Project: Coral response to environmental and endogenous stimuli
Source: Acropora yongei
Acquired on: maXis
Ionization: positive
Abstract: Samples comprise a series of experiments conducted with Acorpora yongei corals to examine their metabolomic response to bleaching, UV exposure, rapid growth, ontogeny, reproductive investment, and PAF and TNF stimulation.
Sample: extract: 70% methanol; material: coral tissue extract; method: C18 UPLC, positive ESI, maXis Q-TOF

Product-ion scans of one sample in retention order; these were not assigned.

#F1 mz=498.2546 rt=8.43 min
ion at 145.0995, 25; ion at 266.1185, 27; ion at 313.1499, 30; ion at 341.1762, 100; ion at 342.1756, 24; ion at 347.1394, 47; ion at 361.1572, 55; ion at 361.6656, 26;
ion at 496.3326, 24; ion at 498.2575, 40

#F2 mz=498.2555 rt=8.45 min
ion at 181.1078, 15; ion at 313.1503, 55; ion at 314.1444, 14; ion at 341.1790, 100; ion at 342.1891, 26; ion at 347.1445, 36; ion at 348.1418, 16; ion at 356.6536, 14;
ion at 361.1578, 24; ion at 498.2560, 22

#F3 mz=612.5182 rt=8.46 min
ion at 105.0732, 6; ion at 144.0988, 9; ion at 195.1743, 9; ion at 239.2366, 13; ion at 252.1397, 6; ion at 257.2494, 6; ion at 297.2061, 34; ion at 298.2239, 6;
ion at 379.1883, 6; ion at 612.5218, 100

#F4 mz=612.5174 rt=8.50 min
ion at 177.1627, 14; ion at 195.1720, 9; ion at 200.9576, 9; ion at 223.1666, 10; ion at 249.1524, 8; ion at 297.2039, 33; ion at 298.2105, 12; ion at 328.2537, 10;
ion at 474.8487, 8; ion at 612.5159, 100

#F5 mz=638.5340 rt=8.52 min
ion at 135.1180, 11; ion at 145.1117, 12; ion at 259.1774, 11; ion at 260.2461, 11; ion at 281.2155, 14; ion at 297.2076, 53; ion at 356.2740, 12; ion at 470.1902, 14;
ion at 635.4214, 14; ion at 638.5364, 100

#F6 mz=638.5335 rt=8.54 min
ion at 109.1037, 15; ion at 121.1011, 14; ion at 123.1177, 14; ion at 265.2469, 20; ion at 285.2243, 16; ion at 297.2062, 99; ion at 299.2397, 18; ion at 339.1966, 14;
ion at 444.9020, 17; ion at 638.5334, 100

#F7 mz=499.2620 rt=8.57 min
ion at 219.0456, 25; ion at 226.9507, 29; ion at 228.0565, 22; ion at 315.1628, 61; ion at 341.1774, 100; ion at 342.1849, 24; ion at 348.1513, 20; ion at 361.1532, 23;
ion at 361.6634, 20; ion at 499.2652, 24

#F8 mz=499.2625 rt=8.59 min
ion at 105.0675, 23; ion at 106.0920, 18; ion at 289.2080, 16; ion at 333.2364, 17; ion at 334.2453, 25; ion at 341.1795, 100; ion at 342.1775, 28; ion at 348.1536, 57;
ion at 361.1641, 29; ion at 499.2647, 23

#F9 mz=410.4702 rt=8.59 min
ion at 150.1272, 5; ion at 163.0665, 6; ion at 184.0753, 11; ion at 186.2188, 4; ion at 186.9935, 4; ion at 200.1013, 4; ion at 230.0544, 5; ion at 263.0955, 5;
ion at 366.2492, 5; ion at 410.4709, 100

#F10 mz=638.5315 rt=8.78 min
ion at 123.1133, 19; ion at 151.1459, 33; ion at 152.1545, 20; ion at 171.0032, 19; ion at 175.1475, 31; ion at 243.9372, 19; ion at 275.1708, 19; ion at 295.1916, 43;
ion at 307.9395, 20; ion at 638.5340, 100

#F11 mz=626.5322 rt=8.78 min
ion at 144.0993, 17; ion at 159.1157, 16; ion at 200.9521, 29; ion at 221.1497, 41; ion at 280.8983, 18; ion at 283.1904, 39; ion at 285.2780, 18; ion at 311.2977, 16;
ion at 624.4940, 27; ion at 626.5288, 100

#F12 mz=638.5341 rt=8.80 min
ion at 107.0822, 12; ion at 109.0995, 12; ion at 128.9487, 12; ion at 137.1380, 12; ion at 151.1449, 18; ion at 225.1423, 13; ion at 261.2101, 12; ion at 295.1858, 31;
ion at 385.2224, 14; ion at 638.5319, 100

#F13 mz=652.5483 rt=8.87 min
ion at 144.0922, 6; ion at 171.0604, 7; ion at 207.1789, 16; ion at 226.9535, 8; ion at 267.2704, 7; ion at 270.9093, 6; ion at 309.2063, 14; ion at 368.2775, 9;
ion at 620.9517, 7; ion at 652.5536, 100

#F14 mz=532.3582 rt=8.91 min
ion at 95.0067, 26; ion at 200.9551, 44; ion at 205.1236, 25; ion at 267.0807, 24; ion at 273.1545, 29; ion at 317.0974, 22; ion at 459.8223, 22; ion at 529.3725, 25;
ion at 530.3482, 25; ion at 532.3651, 100

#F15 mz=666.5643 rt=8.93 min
ion at 195.1750, 16; ion at 226.9469, 40; ion at 243.9378, 23; ion at 291.1030, 18; ion at 293.2768, 16; ion at 320.1955, 17; ion at 329.0194, 18; ion at 381.2375, 16;
ion at 605.4775, 23; ion at 666.5648, 100

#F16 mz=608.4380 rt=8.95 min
ion at 155.0693, 71; ion at 163.1452, 100; ion at 200.9543, 87; ion at 229.2009, 61; ion at 239.1805, 93; ion at 241.1928, 66; ion at 257.1863, 70; ion at 334.2636, 62;
ion at 547.2661, 83; ion at 608.4393, 66

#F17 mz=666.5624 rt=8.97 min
ion at 147.1179, 10; ion at 186.0827, 11; ion at 195.1715, 10; ion at 297.2088, 16; ion at 298.2166, 10; ion at 591.3691, 12; ion at 604.4697, 10; ion at 605.4921, 10;
ion at 664.5479, 15; ion at 666.5676, 100

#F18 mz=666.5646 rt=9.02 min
ion at 97.0975, 15; ion at 107.9635, 18; ion at 123.0406, 17; ion at 201.1696, 16; ion at 236.9267, 13; ion at 329.9294, 17; ion at 415.2371, 15; ion at 540.4860, 19;
ion at 605.4974, 20; ion at 666.5643, 100

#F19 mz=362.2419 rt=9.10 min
ion at 122.9877, 13; ion at 123.0812, 13; ion at 149.0191, 9; ion at 158.9585, 11; ion at 167.1425, 8; ion at 179.1368, 7; ion at 180.1504, 14; ion at 307.2316, 10;
ion at 345.2311, 12; ion at 362.2417, 100

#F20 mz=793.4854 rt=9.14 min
ion at 124.9999, 7; ion at 184.0739, 100; ion at 185.0753, 16; ion at 243.9441, 5; ion at 247.1623, 5; ion at 331.2242, 15; ion at 491.2630, 6; ion at 491.2755, 5;
ion at 790.4443, 6; ion at 793.4806, 38

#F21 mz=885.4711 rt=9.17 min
ion at 207.9952, 22; ion at 226.9518, 20; ion at 404.9060, 18; ion at 438.4905, 19; ion at 584.2909, 41; ion at 692.5612, 17; ion at 816.5858, 29; ion at 817.4859, 100;
ion at 818.4901, 32; ion at 822.5491, 14

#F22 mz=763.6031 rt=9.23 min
ion at 184.0730, 35; ion at 185.0798, 3; ion at 200.9513, 3; ion at 226.9528, 2; ion at 393.2969, 100; ion at 393.6666, 2; ion at 394.3005, 21; ion at 395.3024, 3;
ion at 396.3008, 2; ion at 761.3918, 2

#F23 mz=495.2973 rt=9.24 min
ion at 158.9605, 14; ion at 183.0763, 13; ion at 184.0875, 15; ion at 184.8958, 14; ion at 194.9382, 15; ion at 289.1741, 17; ion at 311.1403, 12; ion at 315.1303, 16;
ion at 436.2351, 17; ion at 495.2995, 100

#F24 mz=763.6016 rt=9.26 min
ion at 125.0044, 4; ion at 184.0736, 100; ion at 185.0729, 5; ion at 200.9500, 11; ion at 226.9524, 8; ion at 243.9441, 4; ion at 393.2966, 58; ion at 394.2971, 24;
ion at 395.3232, 7; ion at 618.4706, 4

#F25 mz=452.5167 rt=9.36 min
ion at 184.8806, 8; ion at 195.0909, 9; ion at 301.1398, 8; ion at 303.1981, 9; ion at 340.1504, 9; ion at 366.1722, 9; ion at 379.1725, 10; ion at 405.3406, 8;
ion at 450.2872, 7; ion at 452.5195, 100

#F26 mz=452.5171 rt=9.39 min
ion at 158.9628, 14; ion at 163.0740, 14; ion at 171.0032, 16; ion at 209.1104, 17; ion at 278.1769, 14; ion at 301.1400, 20; ion at 351.1577, 21; ion at 366.2029, 13;
ion at 450.2613, 17; ion at 452.5195, 100

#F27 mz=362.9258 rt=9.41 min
ion at 141.1644, 29; ion at 158.9634, 100; ion at 179.1405, 56; ion at 193.1576, 32; ion at 209.1165, 29; ion at 305.2130, 30; ion at 331.1167, 30; ion at 333.2472, 33;
ion at 361.1952, 37; ion at 361.2404, 42

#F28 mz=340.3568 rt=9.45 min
ion at 98.1041, 17; ion at 114.0944, 16; ion at 151.1327, 12; ion at 184.9848, 12; ion at 185.8927, 18; ion at 187.2301, 5; ion at 193.9418, 11; ion at 202.1218, 17;
ion at 322.2459, 12; ion at 340.3558, 100

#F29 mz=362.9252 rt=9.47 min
ion at 90.9748, 34; ion at 109.0664, 74; ion at 122.9810, 37; ion at 127.0731, 38; ion at 149.1346, 36; ion at 158.9652, 79; ion at 205.1179, 23; ion at 347.1638, 29;
ion at 361.2412, 100; ion at 361.2952, 26

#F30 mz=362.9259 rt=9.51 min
ion at 111.0895, 24; ion at 122.9742, 25; ion at 158.9624, 63; ion at 167.1396, 41; ion at 179.1407, 100; ion at 193.1582, 23; ion at 226.9540, 41; ion at 249.1494, 27;
ion at 263.2112, 23; ion at 360.3271, 33

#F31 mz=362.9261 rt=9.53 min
ion at 90.9756, 96; ion at 123.1179, 74; ion at 149.0215, 74; ion at 150.1265, 75; ion at 158.9658, 100; ion at 179.1416, 75; ion at 193.0562, 86; ion at 203.9113, 80;
ion at 233.2713, 71; ion at 329.2504, 75

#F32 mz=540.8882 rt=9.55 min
ion at 157.0493, 16; ion at 158.9637, 14; ion at 200.9530, 100; ion at 226.9561, 11; ion at 296.1638, 13; ion at 301.0644, 12; ion at 421.2177, 11; ion at 473.2989, 14;
ion at 538.6168, 12; ion at 539.3144, 15

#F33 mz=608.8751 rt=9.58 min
ion at 135.0061, 14; ion at 193.0616, 14; ion at 200.9523, 100; ion at 226.9494, 22; ion at 265.9711, 14; ion at 311.1824, 16; ion at 320.8652, 26; ion at 336.9282, 18;
ion at 525.4011, 16; ion at 605.8061, 14

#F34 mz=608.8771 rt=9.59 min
ion at 184.8952, 12; ion at 200.9508, 100; ion at 202.9570, 12; ion at 243.9463, 15; ion at 271.7020, 12; ion at 302.9412, 12; ion at 336.9214, 16; ion at 379.1835, 12;
ion at 395.1792, 12; ion at 606.4070, 13

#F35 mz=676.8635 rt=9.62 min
ion at 200.9517, 100; ion at 209.1243, 14; ion at 210.0808, 16; ion at 242.9371, 14; ion at 280.8966, 24; ion at 294.9447, 15; ion at 336.9251, 33; ion at 338.9652, 14;
ion at 385.2374, 14; ion at 404.9160, 16

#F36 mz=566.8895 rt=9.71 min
ion at 158.9630, 77; ion at 175.9596, 12; ion at 200.9887, 12; ion at 226.8774, 13; ion at 226.9518, 100; ion at 235.1285, 18; ion at 277.8977, 12; ion at 294.9335, 19;
ion at 476.7328, 12; ion at 564.0385, 12

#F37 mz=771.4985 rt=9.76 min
ion at 90.9748, 19; ion at 184.0735, 30; ion at 185.0800, 27; ion at 226.9523, 83; ion at 294.8701, 19; ion at 294.9376, 31; ion at 362.9221, 58; ion at 413.2601, 24;
ion at 416.8807, 19; ion at 771.5051, 100

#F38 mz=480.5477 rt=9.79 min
ion at 107.9676, 13; ion at 129.9857, 13; ion at 189.0209, 12; ion at 196.0735, 12; ion at 218.9241, 13; ion at 225.1455, 18; ion at 347.2120, 17; ion at 351.1763, 11;
ion at 413.2523, 12; ion at 480.5468, 100

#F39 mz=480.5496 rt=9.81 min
ion at 142.9506, 7; ion at 193.9230, 7; ion at 209.0160, 6; ion at 247.1314, 6; ion at 256.3034, 6; ion at 270.3175, 8; ion at 274.9936, 7; ion at 441.3040, 7;
ion at 442.3299, 9; ion at 480.5487, 100

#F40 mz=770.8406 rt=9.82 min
ion at 158.9622, 28; ion at 184.0719, 100; ion at 226.9517, 48; ion at 254.0336, 17; ion at 294.9365, 17; ion at 362.9308, 27; ion at 430.8491, 22; ion at 430.9176, 24;
ion at 498.8315, 24; ion at 575.4460, 17

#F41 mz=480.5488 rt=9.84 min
ion at 125.0022, 5; ion at 158.9670, 5; ion at 175.9601, 4; ion at 191.0293, 5; ion at 193.0840, 4; ion at 277.1759, 5; ion at 343.2229, 5; ion at 418.3418, 5;
ion at 450.2275, 6; ion at 480.5504, 100

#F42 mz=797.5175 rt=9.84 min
ion at 104.1070, 10; ion at 184.0733, 66; ion at 365.2102, 11; ion at 368.8934, 10; ion at 388.8567, 11; ion at 495.2822, 32; ion at 498.3305, 10; ion at 519.2934, 10;
ion at 794.6394, 14; ion at 797.5172, 100

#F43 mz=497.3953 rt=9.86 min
ion at 135.0047, 11; ion at 158.9650, 100; ion at 160.9740, 11; ion at 221.1027, 12; ion at 226.9515, 67; ion at 228.9870, 13; ion at 267.1718, 13; ion at 375.1880, 10;
ion at 494.5643, 15; ion at 497.4001, 46

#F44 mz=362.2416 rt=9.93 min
ion at 90.9729, 18; ion at 158.9634, 26; ion at 165.1619, 18; ion at 184.8955, 12; ion at 226.9511, 31; ion at 240.0656, 14; ion at 272.1685, 12; ion at 288.2100, 11;
ion at 303.2362, 12; ion at 362.2426, 100

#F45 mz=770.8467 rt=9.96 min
ion at 184.0745, 16; ion at 200.9552, 15; ion at 218.9765, 17; ion at 226.9509, 100; ion at 236.9045, 16; ion at 294.9352, 32; ion at 307.1119, 17; ion at 319.2406, 16;
ion at 362.9300, 23; ion at 430.9107, 26

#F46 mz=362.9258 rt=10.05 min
ion at 90.9448, 24; ion at 151.0722, 21; ion at 158.9613, 100; ion at 179.1497, 31; ion at 226.9534, 24; ion at 230.0311, 30; ion at 230.0582, 24; ion at 240.0542, 21;
ion at 303.1892, 24; ion at 305.2198, 21

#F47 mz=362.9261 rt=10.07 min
ion at 90.9762, 40; ion at 122.9814, 43; ion at 123.0792, 73; ion at 150.1293, 33; ion at 158.9646, 100; ion at 179.1384, 32; ion at 230.0647, 36; ion at 240.0608, 46;
ion at 321.1370, 39; ion at 361.2282, 57

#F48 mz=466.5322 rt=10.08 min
ion at 128.9514, 17; ion at 129.9863, 13; ion at 212.2336, 13; ion at 242.3003, 17; ion at 243.9414, 13; ion at 285.3095, 15; ion at 297.1755, 13; ion at 434.9735, 14;
ion at 448.3189, 14; ion at 466.5374, 100

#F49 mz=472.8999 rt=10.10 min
ion at 158.9645, 21; ion at 184.8919, 17; ion at 188.0674, 21; ion at 200.9523, 100; ion at 252.8769, 17; ion at 300.0948, 18; ion at 336.9337, 26; ion at 470.3652, 25;
ion at 471.2101, 19; ion at 471.3850, 26

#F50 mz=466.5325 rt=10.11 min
ion at 123.1202, 13; ion at 158.9644, 12; ion at 270.3205, 14; ion at 295.1475, 11; ion at 302.8558, 16; ion at 319.2420, 13; ion at 375.2270, 11; ion at 398.2607, 13;
ion at 407.3352, 11; ion at 466.5329, 100

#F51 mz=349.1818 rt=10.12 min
ion at 107.9903, 17; ion at 121.0202, 14; ion at 129.9881, 10; ion at 147.1011, 12; ion at 184.8875, 11; ion at 235.1716, 12; ion at 333.1689, 8; ion at 347.1526, 11;
ion at 347.2453, 13; ion at 349.1847, 100

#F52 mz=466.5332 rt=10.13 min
ion at 177.1339, 13; ion at 184.8848, 8; ion at 197.9337, 9; ion at 214.2497, 9; ion at 267.9758, 8; ion at 269.1107, 11; ion at 295.1778, 10; ion at 329.0876, 9;
ion at 429.3291, 8; ion at 466.5323, 100

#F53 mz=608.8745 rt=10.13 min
ion at 158.9667, 20; ion at 179.1872, 12; ion at 200.9518, 100; ion at 224.0925, 12; ion at 226.9500, 16; ion at 268.9475, 18; ion at 289.2111, 11; ion at 294.9420, 20;
ion at 336.9256, 15; ion at 507.3798, 13

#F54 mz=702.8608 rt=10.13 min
ion at 139.0347, 14; ion at 158.9611, 30; ion at 226.9515, 100; ion at 227.9510, 17; ion at 243.9499, 13; ion at 256.1243, 14; ion at 284.9120, 14; ion at 318.0407, 17;
ion at 494.5736, 15; ion at 587.3545, 15

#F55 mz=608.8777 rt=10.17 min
ion at 158.9635, 20; ion at 200.9501, 100; ion at 202.9683, 16; ion at 208.8912, 20; ion at 267.9687, 17; ion at 336.9184, 26; ion at 337.9181, 17; ion at 525.0849, 16;
ion at 577.2204, 19; ion at 590.4101, 15

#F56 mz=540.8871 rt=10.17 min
ion at 132.9588, 11; ion at 158.9688, 21; ion at 200.9510, 100; ion at 203.9561, 15; ion at 209.0753, 10; ion at 263.1656, 9; ion at 270.9742, 10; ion at 315.9106, 11;
ion at 336.9120, 11; ion at 539.3077, 11

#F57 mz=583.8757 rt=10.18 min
ion at 176.0650, 17; ion at 226.9460, 100; ion at 242.9419, 17; ion at 243.9415, 60; ion at 252.8921, 16; ion at 269.1591, 20; ion at 294.9347, 20; ion at 378.9936, 18;
ion at 379.9162, 25; ion at 525.2764, 18

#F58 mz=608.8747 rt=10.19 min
ion at 135.0071, 14; ion at 158.9655, 15; ion at 169.1580, 14; ion at 200.9520, 100; ion at 201.9524, 13; ion at 252.8831, 13; ion at 269.1175, 16; ion at 336.9270, 14;
ion at 344.2335, 16; ion at 378.9290, 17

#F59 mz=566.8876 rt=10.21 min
ion at 158.9653, 100; ion at 212.1259, 10; ion at 226.9531, 72; ion at 235.1445, 10; ion at 236.1312, 12; ion at 261.1431, 10; ion at 315.9543, 11; ion at 338.3586, 9;
ion at 497.3135, 15; ion at 497.3934, 11

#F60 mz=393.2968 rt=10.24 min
ion at 149.0263, 62; ion at 178.7799, 73; ion at 192.1198, 100; ion at 193.1666, 64; ion at 226.9527, 80; ion at 236.1248, 61; ion at 247.1652, 80; ion at 322.2461, 67;
ion at 331.1921, 66; ion at 350.0472, 95

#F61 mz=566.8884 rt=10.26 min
ion at 129.9905, 11; ion at 158.9636, 60; ion at 208.9005, 9; ion at 216.9206, 11; ion at 220.0948, 9; ion at 226.9516, 100; ion at 254.2425, 9; ion at 287.9942, 11;
ion at 525.2188, 9; ion at 532.3395, 11

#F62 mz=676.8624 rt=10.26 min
ion at 60.9111, 18; ion at 167.0627, 16; ion at 200.9526, 100; ion at 336.9344, 41; ion at 336.9906, 19; ion at 337.9192, 16; ion at 404.9232, 26; ion at 480.5565, 17;
ion at 537.4023, 18; ion at 614.5121, 16

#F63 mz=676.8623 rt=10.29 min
ion at 150.9345, 15; ion at 158.9602, 24; ion at 173.0756, 13; ion at 200.9515, 100; ion at 229.2518, 14; ion at 244.9828, 15; ion at 268.9330, 21; ion at 336.9307, 31;
ion at 404.9070, 13; ion at 446.8940, 14

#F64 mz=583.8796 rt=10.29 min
ion at 90.9766, 16; ion at 158.9665, 16; ion at 174.9553, 16; ion at 226.9504, 100; ion at 243.9395, 34; ion at 280.2417, 16; ion at 294.9386, 26; ion at 311.9222, 26;
ion at 379.9193, 41; ion at 425.4081, 17

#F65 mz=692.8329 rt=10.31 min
ion at 200.9527, 29; ion at 216.9260, 20; ion at 226.9513, 100; ion at 243.0372, 17; ion at 336.9178, 31; ion at 352.8991, 24; ion at 353.9213, 24; ion at 494.5595, 21;
ion at 592.3867, 16; ion at 690.4562, 18

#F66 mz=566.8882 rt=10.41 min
ion at 90.9787, 10; ion at 106.9465, 11; ion at 158.9637, 81; ion at 167.0860, 11; ion at 190.9302, 12; ion at 226.9522, 100; ion at 232.8976, 10; ion at 353.1823, 10;
ion at 470.3506, 11; ion at 509.2426, 10

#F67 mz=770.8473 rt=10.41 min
ion at 158.9646, 13; ion at 184.0735, 63; ion at 200.9582, 14; ion at 226.9525, 100; ion at 267.8719, 14; ion at 294.9332, 29; ion at 362.9290, 38; ion at 380.1504, 12;
ion at 430.9044, 25; ion at 498.8933, 14

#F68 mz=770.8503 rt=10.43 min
ion at 158.9628, 25; ion at 184.0732, 72; ion at 200.9493, 26; ion at 226.9508, 100; ion at 272.1651, 27; ion at 294.9384, 25; ion at 362.9289, 83; ion at 385.2497, 28;
ion at 430.9156, 35; ion at 676.7983, 22

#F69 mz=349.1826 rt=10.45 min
ion at 107.0512, 13; ion at 107.9674, 12; ion at 134.1042, 13; ion at 145.1019, 9; ion at 149.1257, 16; ion at 179.1497, 11; ion at 275.1840, 10; ion at 349.1812, 100

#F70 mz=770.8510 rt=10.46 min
ion at 184.0732, 82; ion at 226.9507, 100; ion at 256.9496, 15; ion at 294.9415, 21; ion at 336.9278, 17; ion at 362.9300, 36; ion at 379.9111, 17; ion at 430.9147, 22;
ion at 523.8094, 16; ion at 640.8854, 16

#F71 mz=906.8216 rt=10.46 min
ion at 158.9628, 59; ion at 200.9515, 34; ion at 226.9528, 100; ion at 227.9608, 27; ion at 362.9279, 99; ion at 394.8908, 23; ion at 396.9064, 34; ion at 430.9135, 52;
ion at 498.9004, 65; ion at 635.8801, 23

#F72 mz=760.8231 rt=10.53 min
ion at 158.9620, 19; ion at 166.0993, 21; ion at 200.9505, 47; ion at 216.9254, 59; ion at 226.9516, 100; ion at 285.9004, 21; ion at 285.9417, 22; ion at 336.9307, 24;
ion at 393.2938, 26; ion at 494.5668, 41

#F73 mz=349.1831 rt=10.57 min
ion at 105.0737, 20; ion at 108.0836, 18; ion at 137.0521, 17; ion at 144.9298, 15; ion at 164.1408, 22; ion at 221.1296, 18; ion at 233.1742, 22; ion at 305.1007, 17;
ion at 333.2385, 22; ion at 349.1811, 100

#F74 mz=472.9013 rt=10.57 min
ion at 116.0545, 18; ion at 129.9838, 17; ion at 132.9892, 18; ion at 135.0003, 18; ion at 158.9606, 18; ion at 200.9529, 100; ion at 265.9667, 19; ion at 313.2680, 19;
ion at 337.9305, 17; ion at 471.3273, 44

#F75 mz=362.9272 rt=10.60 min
ion at 90.9766, 47; ion at 158.9634, 100; ion at 215.0399, 33; ion at 221.1175, 51; ion at 230.0600, 64; ion at 232.0624, 34; ion at 251.1012, 54; ion at 289.1367, 37;
ion at 303.1187, 35; ion at 333.1618, 44

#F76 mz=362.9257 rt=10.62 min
ion at 90.9759, 44; ion at 139.1096, 38; ion at 158.9640, 100; ion at 179.1497, 39; ion at 182.9010, 38; ion at 215.0922, 33; ion at 226.9512, 65; ion at 230.0600, 38;
ion at 305.2181, 39; ion at 361.1208, 43

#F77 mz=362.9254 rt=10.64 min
ion at 90.9768, 54; ion at 104.9656, 40; ion at 148.1046, 48; ion at 149.0216, 60; ion at 150.0339, 52; ion at 158.9646, 100; ion at 226.9499, 46; ion at 232.0601, 45;
ion at 240.0506, 38; ion at 242.0512, 40

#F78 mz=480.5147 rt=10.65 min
ion at 216.9227, 7; ion at 256.2656, 9; ion at 280.0923, 7; ion at 292.1497, 12; ion at 295.1610, 11; ion at 343.1267, 8; ion at 388.9113, 10; ion at 405.2971, 8;
ion at 465.2412, 8; ion at 480.5128, 100

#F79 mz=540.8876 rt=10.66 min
ion at 107.9679, 15; ion at 123.0365, 12; ion at 129.9850, 13; ion at 135.0004, 15; ion at 200.9525, 100; ion at 202.9719, 16; ion at 226.9580, 27; ion at 295.1547, 12;
ion at 502.5123, 15; ion at 539.3456, 13

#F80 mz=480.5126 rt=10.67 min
ion at 149.0923, 14; ion at 208.8865, 25; ion at 256.2569, 13; ion at 258.2730, 13; ion at 266.1001, 12; ion at 267.1107, 14; ion at 338.2711, 13; ion at 371.1753, 13;
ion at 395.2128, 13; ion at 480.5126, 100

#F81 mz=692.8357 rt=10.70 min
ion at 200.9522, 36; ion at 216.9192, 43; ion at 218.0117, 14; ion at 226.9489, 100; ion at 293.3030, 15; ion at 336.9312, 33; ion at 352.9020, 29; ion at 353.9294, 14;
ion at 389.3379, 17; ion at 558.4846, 31

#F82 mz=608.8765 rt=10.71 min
ion at 200.9517, 100; ion at 218.9153, 13; ion at 226.9483, 48; ion at 268.9328, 15; ion at 273.1771, 15; ion at 285.3014, 14; ion at 336.9207, 13; ion at 606.3906, 13;
ion at 606.9007, 15; ion at 607.3439, 14

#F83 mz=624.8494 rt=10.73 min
ion at 107.9674, 17; ion at 158.9655, 24; ion at 200.9549, 27; ion at 202.9515, 15; ion at 216.9205, 20; ion at 226.9499, 45; ion at 228.9565, 18; ion at 505.8830, 17;
ion at 558.4834, 100; ion at 559.4883, 40

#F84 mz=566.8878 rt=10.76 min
ion at 120.9851, 13; ion at 146.9996, 12; ion at 158.9636, 96; ion at 176.9722, 13; ion at 185.0146, 15; ion at 226.9505, 100; ion at 226.9855, 16; ion at 294.9345, 16;
ion at 352.2472, 14; ion at 365.1028, 12

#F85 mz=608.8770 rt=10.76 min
ion at 150.1263, 12; ion at 158.9667, 12; ion at 200.9507, 100; ion at 226.9533, 27; ion at 268.9401, 20; ion at 270.9831, 15; ion at 318.8752, 13; ion at 352.8974, 13;
ion at 369.2136, 13; ion at 515.8059, 13

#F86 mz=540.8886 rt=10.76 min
ion at 122.9456, 16; ion at 132.9889, 16; ion at 135.0017, 18; ion at 200.9519, 100; ion at 201.9549, 19; ion at 255.1155, 18; ion at 262.2500, 16; ion at 473.2632, 17;
ion at 502.4982, 20; ion at 538.3385, 19

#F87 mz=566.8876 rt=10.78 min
ion at 90.9769, 20; ion at 158.9639, 100; ion at 184.0770, 11; ion at 195.1386, 12; ion at 206.9923, 11; ion at 226.9523, 96; ion at 227.9476, 16; ion at 368.8857, 11;
ion at 497.4735, 11; ion at 517.3181, 11

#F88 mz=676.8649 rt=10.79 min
ion at 132.9892, 16; ion at 158.9632, 15; ion at 200.9536, 100; ion at 201.9515, 19; ion at 226.9629, 17; ion at 265.9563, 16; ion at 315.9155, 22; ion at 336.9222, 58;
ion at 350.9420, 15; ion at 377.2306, 17

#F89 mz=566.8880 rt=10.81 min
ion at 107.9678, 10; ion at 158.9650, 80; ion at 226.9518, 100; ion at 263.1377, 10; ion at 292.9670, 10; ion at 294.9374, 9; ion at 407.2269, 8; ion at 502.4172, 9;
ion at 502.8946, 8; ion at 506.5609, 9

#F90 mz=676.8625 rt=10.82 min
ion at 200.9539, 100; ion at 226.9498, 47; ion at 249.1501, 22; ion at 336.9270, 63; ion at 337.9288, 32; ion at 404.9146, 85; ion at 472.9052, 49; ion at 540.8945, 39;
ion at 542.8978, 20; ion at 609.3340, 20

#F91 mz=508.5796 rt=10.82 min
ion at 158.9631, 12; ion at 256.2633, 8; ion at 257.0047, 8; ion at 263.1636, 7; ion at 329.7782, 7; ion at 363.2049, 8; ion at 434.2926, 7; ion at 470.4286, 7;
ion at 506.4444, 7; ion at 508.5831, 100

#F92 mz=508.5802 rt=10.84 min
ion at 111.1170, 8; ion at 158.9681, 7; ion at 158.9906, 10; ion at 216.9208, 8; ion at 270.3106, 8; ion at 295.2296, 9; ion at 371.1686, 9; ion at 469.3198, 8;
ion at 506.3054, 9; ion at 508.5816, 100

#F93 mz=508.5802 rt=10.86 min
ion at 123.0431, 8; ion at 158.9658, 8; ion at 181.0788, 8; ion at 235.0472, 7; ion at 270.2816, 6; ion at 287.1275, 8; ion at 357.1434, 7; ion at 457.2029, 8;
ion at 462.1737, 7; ion at 508.5831, 100

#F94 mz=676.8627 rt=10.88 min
ion at 111.1153, 16; ion at 200.9541, 100; ion at 219.1725, 14; ion at 245.9632, 15; ion at 268.9422, 21; ion at 269.9484, 13; ion at 270.9715, 13; ion at 336.9276, 52;
ion at 386.9606, 13; ion at 401.9400, 13

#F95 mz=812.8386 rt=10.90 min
ion at 150.1265, 100; ion at 200.9549, 48; ion at 226.9533, 30; ion at 336.9275, 86; ion at 401.9400, 35; ion at 404.9170, 46; ion at 406.9267, 25; ion at 447.9066, 22;
ion at 472.9035, 30; ion at 514.8942, 22

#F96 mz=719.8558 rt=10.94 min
ion at 158.9643, 33; ion at 208.8922, 21; ion at 226.9500, 100; ion at 243.9412, 31; ion at 260.8861, 19; ion at 269.0200, 23; ion at 284.9128, 17; ion at 310.9251, 18;
ion at 311.9347, 32; ion at 362.9184, 30

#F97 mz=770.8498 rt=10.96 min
ion at 184.0740, 37; ion at 200.9494, 16; ion at 226.9512, 39; ion at 227.9551, 34; ion at 294.9368, 22; ion at 362.9262, 70; ion at 430.9131, 100; ion at 498.9070, 52;
ion at 499.9022, 37; ion at 768.5875, 40

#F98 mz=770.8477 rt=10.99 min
ion at 158.9650, 15; ion at 184.0748, 78; ion at 184.1041, 11; ion at 226.9496, 100; ion at 294.9416, 32; ion at 360.9087, 11; ion at 362.9231, 75; ion at 364.8400, 12;
ion at 430.9176, 19; ion at 566.9203, 12

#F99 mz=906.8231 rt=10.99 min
ion at 226.9495, 74; ion at 294.9370, 19; ion at 352.8895, 20; ion at 362.9185, 22; ion at 363.9245, 17; ion at 430.9139, 50; ion at 460.8846, 20; ion at 498.8998, 100;
ion at 634.8733, 25; ion at 692.8271, 22

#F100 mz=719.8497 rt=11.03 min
ion at 158.9662, 27; ion at 183.9607, 16; ion at 200.9541, 26; ion at 226.9508, 100; ion at 243.9426, 22; ion at 258.1638, 16; ion at 265.9601, 21; ion at 311.9331, 18;
ion at 378.9124, 17; ion at 379.9135, 17

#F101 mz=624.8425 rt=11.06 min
ion at 127.0777, 18; ion at 158.9622, 20; ion at 200.9513, 42; ion at 216.9224, 54; ion at 217.1023, 18; ion at 218.9204, 31; ion at 226.9508, 100; ion at 227.9464, 19;
ion at 270.9717, 17; ion at 576.1038, 17

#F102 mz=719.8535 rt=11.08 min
ion at 158.9669, 23; ion at 218.9209, 26; ion at 226.9508, 100; ion at 243.9431, 46; ion at 294.9384, 22; ion at 310.9277, 22; ion at 362.9275, 29; ion at 393.3036, 20;
ion at 396.8827, 32; ion at 472.8872, 20

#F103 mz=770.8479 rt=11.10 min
ion at 158.9668, 34; ion at 184.0769, 100; ion at 185.0734, 38; ion at 226.9570, 68; ion at 294.9412, 42; ion at 362.9313, 73; ion at 430.9132, 61; ion at 440.9497, 19;
ion at 448.9382, 19; ion at 498.9031, 36

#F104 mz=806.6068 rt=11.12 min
ion at 135.0027, 13; ion at 216.9181, 13; ion at 226.9478, 49; ion at 243.9431, 16; ion at 265.9637, 13; ion at 311.9453, 13; ion at 378.9180, 13; ion at 710.8558, 16;
ion at 743.4667, 13; ion at 806.6098, 100

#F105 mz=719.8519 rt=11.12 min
ion at 158.9654, 32; ion at 200.9510, 31; ion at 226.9525, 100; ion at 243.9448, 25; ion at 294.9407, 21; ion at 310.9305, 29; ion at 311.9277, 28; ion at 312.0051, 21;
ion at 385.3643, 20; ion at 404.9012, 24

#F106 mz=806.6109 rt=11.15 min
ion at 158.9645, 26; ion at 184.0741, 21; ion at 226.9518, 48; ion at 237.1107, 22; ion at 362.9504, 22; ion at 398.8444, 22; ion at 447.9032, 25; ion at 479.3533, 23;
ion at 632.0304, 23; ion at 806.6064, 100

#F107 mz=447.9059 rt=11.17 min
ion at 90.9767, 20; ion at 107.9670, 100; ion at 150.1288, 20; ion at 158.9678, 48; ion at 235.1288, 20; ion at 243.9420, 24; ion at 249.1653, 18; ion at 251.1489, 21;
ion at 290.2849, 19; ion at 343.1226, 20

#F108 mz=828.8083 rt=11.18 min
ion at 158.9602, 30; ion at 200.9489, 19; ion at 226.9530, 100; ion at 352.9017, 35; ion at 420.8771, 42; ion at 421.8997, 27; ion at 430.9150, 22; ion at 479.8452, 20;
ion at 489.8538, 18; ion at 820.7579, 18

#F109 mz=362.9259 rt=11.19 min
ion at 123.0804, 18; ion at 158.9656, 100; ion at 179.1368, 21; ion at 192.9622, 21; ion at 193.0783, 17; ion at 226.9511, 29; ion at 230.0997, 27; ion at 243.0620, 17;
ion at 244.9707, 18; ion at 252.1651, 26

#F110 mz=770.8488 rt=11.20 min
ion at 158.9658, 20; ion at 184.0742, 100; ion at 226.9500, 75; ion at 227.9624, 19; ion at 294.9386, 38; ion at 352.9054, 15; ion at 362.9272, 64; ion at 365.9290, 13;
ion at 430.9125, 29; ion at 768.5831, 20

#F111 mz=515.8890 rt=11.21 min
ion at 107.9679, 35; ion at 158.9647, 52; ion at 159.9659, 17; ion at 226.9511, 51; ion at 242.9337, 24; ion at 243.9436, 100; ion at 244.9804, 21; ion at 297.2473, 19;
ion at 381.2982, 43; ion at 382.2917, 17

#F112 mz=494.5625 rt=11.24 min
ion at 150.1259, 7; ion at 158.9619, 13; ion at 202.9624, 9; ion at 216.9168, 10; ion at 343.0331, 7; ion at 487.8810, 8; ion at 492.2866, 14; ion at 492.3528, 6;
ion at 492.7945, 6; ion at 494.5633, 100

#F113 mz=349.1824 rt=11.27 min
ion at 104.9938, 13; ion at 149.0163, 18; ion at 164.1402, 17; ion at 209.0725, 14; ion at 216.0445, 12; ion at 218.0500, 12; ion at 226.0387, 18; ion at 230.0600, 15;
ion at 306.2791, 18; ion at 349.1841, 100

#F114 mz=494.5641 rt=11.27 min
ion at 150.1286, 13; ion at 200.9518, 6; ion at 255.0675, 5; ion at 273.2394, 6; ion at 289.1563, 7; ion at 308.7954, 6; ion at 327.1259, 5; ion at 375.2372, 6;
ion at 480.9610, 6; ion at 494.5638, 100

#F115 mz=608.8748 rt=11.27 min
ion at 129.9901, 11; ion at 141.0362, 9; ion at 183.2105, 10; ion at 200.9521, 100; ion at 226.9486, 15; ion at 375.2141, 9; ion at 378.9146, 9; ion at 476.3328, 9;
ion at 488.3345, 10; ion at 518.3123, 11

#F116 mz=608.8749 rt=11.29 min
ion at 158.9664, 17; ion at 200.9516, 100; ion at 200.9838, 12; ion at 226.9507, 19; ion at 239.2395, 11; ion at 265.0978, 10; ion at 267.1139, 11; ion at 270.9758, 22;
ion at 300.8921, 10; ion at 446.9081, 12

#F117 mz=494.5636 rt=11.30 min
ion at 158.9621, 8; ion at 193.0814, 8; ion at 226.9514, 13; ion at 242.2966, 10; ion at 271.3166, 9; ion at 281.8708, 9; ion at 336.8192, 8; ion at 357.1530, 8;
ion at 492.3513, 8; ion at 494.5645, 100

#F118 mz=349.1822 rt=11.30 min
ion at 221.0439, 8; ion at 232.0665, 11; ion at 240.0528, 10; ion at 345.3759, 4; ion at 347.1707, 15; ion at 349.1855, 100
